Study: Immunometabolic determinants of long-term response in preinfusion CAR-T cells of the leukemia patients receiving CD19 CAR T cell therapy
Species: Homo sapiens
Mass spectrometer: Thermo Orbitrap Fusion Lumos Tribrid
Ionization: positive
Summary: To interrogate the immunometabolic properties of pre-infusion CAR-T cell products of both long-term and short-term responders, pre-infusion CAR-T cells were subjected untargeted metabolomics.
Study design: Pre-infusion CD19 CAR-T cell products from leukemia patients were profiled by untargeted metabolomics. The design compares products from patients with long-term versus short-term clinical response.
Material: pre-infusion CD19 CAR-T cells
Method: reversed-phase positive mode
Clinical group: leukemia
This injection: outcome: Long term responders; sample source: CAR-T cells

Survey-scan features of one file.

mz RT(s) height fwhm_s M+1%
159.066 677 4.2e5 3 -
191.129 677 4.1e5 4 -
177.077 677 4.1e5 3 -
123.092 677 4.1e5 6 -
121.076 677 4.1e5 5 -
160.087 677 3.8e5 4 -
193.108 677 3.8e5 3 -
123.067 677 3.7e5 3 -
220.119 677 3.7e5 6 -
174.077 677 3.7e5 11 -
215.104 677 3.7e5 25 -
227.104 677 3.6e5 4 -
152.118 677 3.6e5 8 -
241.120 677 3.5e5 5 -
191.093 677 3.4e5 3 -
164.093 677 3.4e5 5 -
176.106 677 3.4e5 5 -
112.050 677 3.3e5 20 -
125.107 677 3.3e5 8 -
228.124 677 3.3e5 4 -
206.104 677 3.2e5 5 -
149.095 677 3.2e5 8 -
218.104 677 3.2e5 3 -
162.090 677 3.1e5 5 -
146.071 677 3.1e5 3 -
168.077 677 2.9e5 5 -
256.131 677 2.8e5 15 -
201.113 677 2.8e5 5 -
230.140 677 2.7e5 5 -
133.076 677 2.6e5 4 -
174.090 677 2.6e5 3 -
135.092 677 2.5e5 6 -
203.129 677 2.4e5 7 -
199.098 677 2.4e5 8 -
218.140 677 2.3e5 28 -
253.119 677 2.2e5 5 -
176.118 677 2.1e5 3 -
174.103 677 2.1e5 5 -
239.104 677 2.1e5 4 -
162.077 677 2.1e5 5 -
150.066 677 2.0e5 6 -
153.077 677 2.0e5 6 -
186.077 677 1.9e5 5 -
204.088 677 1.9e5 6 -
232.119 677 1.9e5 13 -
119.060 677 1.9e5 9 -
268.131 677 1.9e5 16 -
257.151 677 1.8e5 15 -
213.113 677 1.8e5 6 -
242.140 677 1.8e5 6 -
207.088 677 1.8e5 7 -
212.093 677 1.8e5 5 -
178.098 677 1.8e5 6 -
226.109 677 1.7e5 9 -
254.115 677 1.7e5 5 -
213.088 677 1.7e5 3 -
166.134 677 1.7e5 5 -
207.124 677 1.7e5 5 -
172.087 677 1.7e5 4 -
112.087 678 1.5e6 6 -
231.135 678 4.4e5 24 -
245.151 678 2.4e5 5 -
998.288 678 4.6e5 12 -
1000.287 678 4.5e5 15 -
1002.285 678 2.1e5 14 -
475.297 678 2.1e5 10 -
686.202 678 1.7e5 12 -
125.071 679 7.2e5 30 -
115.050 679 3.9e5 13 -
202.088 679 1.6e5 5 -
367.336 679 3.4e5 6 32
112.087 681 1.1e6 3 -
999.289 681 3.8e5 14 -
124.051 683 3.3e5 3 -
124.092 683 3.3e5 4 -
577.448 683 2.2e5 7 -
133.063 683 2.0e5 24 -
111.092 683 1.5e6 10 -
176.093 683 1.0e6 25 -
137.082 683 9.8e5 9 -
242.115 683 2.1e5 6 -
218.123 683 1.7e5 5 -
342.264 684 2.3e5 3 -
182.985 687 4.1e5 2 -
141.959 687 4.0e5 2 -
178.284 688 3.4e5 3 -
454.426 689 1.6e5 4 -
112.087 689 1.4e6 2 -
401.342 689 8.1e5 4 28
178.284 692 3.4e5 3 -
158.154 693 2.2e5 104 -
183.088 695 3.5e5 4 -
138.102 695 1.1e6 7 -
153.113 696 1.5e6 13 6
128.118 696 1.0e6 4 -
167.129 696 5.2e5 5 -
140.118 696 4.2e5 10 -
194.140 696 2.8e5 4 -
155.129 696 2.7e5 3 -
149.095 696 2.3e5 4 -
1194.816 696 7.7e5 3 77
355.070 696 5.5e5 17 35
429.089 696 4.0e5 4 31
371.101 696 3.8e5 5 -
445.120 696 3.1e5 5 40
176.106 697 2.3e5 16 -
125.095 697 1.7e5 5 -
758.222 699 2.2e5 25 -
111.092 701 1.7e6 8 -
126.102 701 1.7e6 11 -
179.093 701 1.1e6 12 9
136.062 701 1.7e6 6 -
139.074 701 3.9e5 5 -
124.092 701 2.2e5 10 -
178.285 702 6.1e5 3 -
160.074 702 2.6e5 4 -
606.469 702 2.4e5 9 88
318.191 702 1.8e5 13 -
124.082 702 1.8e5 7 -
342.264 702 1.7e5 6 -
121.063 703 4.5e5 12 -
352.340 703 2.3e5 6 -
484.437 703 1.9e5 3 -
178.284 706 7.3e5 3 -
112.087 706 1.4e6 4 -
184.986 706 2.7e5 14 -
663.454 707 8.9e5 15 61
780.388 707 4.4e5 14 70
776.233 707 3.8e5 15 -
925.271 707 3.7e5 14 -
851.252 707 3.6e5 14 -
1074.305 707 3.4e5 12 -
483.405 707 3.4e5 4 -
998.289 707 3.2e5 14 -
284.240 707 3.2e5 3 -
855.408 707 3.2e5 16 -
856.406 707 3.0e5 16 42
1072.307 707 2.9e5 12 94
1149.072 707 2.9e5 4 -
1148.324 707 2.8e5 12 -
929.426 707 2.7e5 11 -
149.045 707 2.4e5 5 -
882.760 707 2.2e5 19 -
853.249 707 2.2e5 14 -
1221.345 707 2.1e5 12 -
915.763 707 2.1e5 14 -
1076.305 707 1.7e5 10 -
855.741 707 1.6e5 16 -
811.106 707 1.7e5 12 -
178.286 708 5.6e5 2 -
277.922 708 2.0e5 11 -
893.800 708 2.2e5 9 52
512.468 709 1.6e6 3 38
178.282 709 5.5e5 3 -
226.012 709 2.0e5 7 -
137.096 709 1.7e5 20 -
149.095 709 1.6e5 2 -
192.944 710 1.8e5 12 -
902.816 711 1.6e6 10 -
900.800 711 1.0e6 10 64
872.770 711 1.0e6 9 47
565.567 711 1.0e6 12 39
575.504 711 8.9e5 10 -
601.520 711 8.1e5 9 42
904.829 711 7.9e5 3 51
898.786 711 7.3e5 9 65
124.052 711 4.9e5 22 -
551.504 711 4.4e5 12 -
343.132 711 4.2e5 7 -
823.758 711 3.1e5 9 -
890.780 711 3.1e5 15 56
616.478 711 2.7e5 12 -
475.297 711 2.0e5 13 -
282.279 711 1.8e5 10 -
916.797 711 1.7e5 3 -
111.092 711 7.5e5 3 -
868.549 711 1.9e5 7 -
158.092 712 2.3e5 10 -
178.285 714 1.0e6 5 -
284.240 714 4.0e5 3 -
879.816 714 4.0e5 9 -
486.452 714 3.7e5 3 -
865.529 714 2.6e5 9 -
867.544 714 2.4e5 11 -
619.530 714 2.3e5 13 -
520.509 714 2.3e5 4 -
119.081 714 2.1e5 6 -
846.754 714 1.9e5 9 -
199.169 714 1.9e5 26 -
617.514 714 1.7e5 12 -
892.795 714 3.8e5 18 -
822.755 714 3.4e5 6 -
903.820 715 8.5e5 9 -
107.967 715 7.2e5 13 -
124.052 715 6.1e5 14 -
736.543 715 3.6e5 15 54
938.838 715 2.5e5 12 -
536.166 716 9.7e5 20 49
610.184 716 6.1e5 21 55
357.147 716 1.1e6 4 21
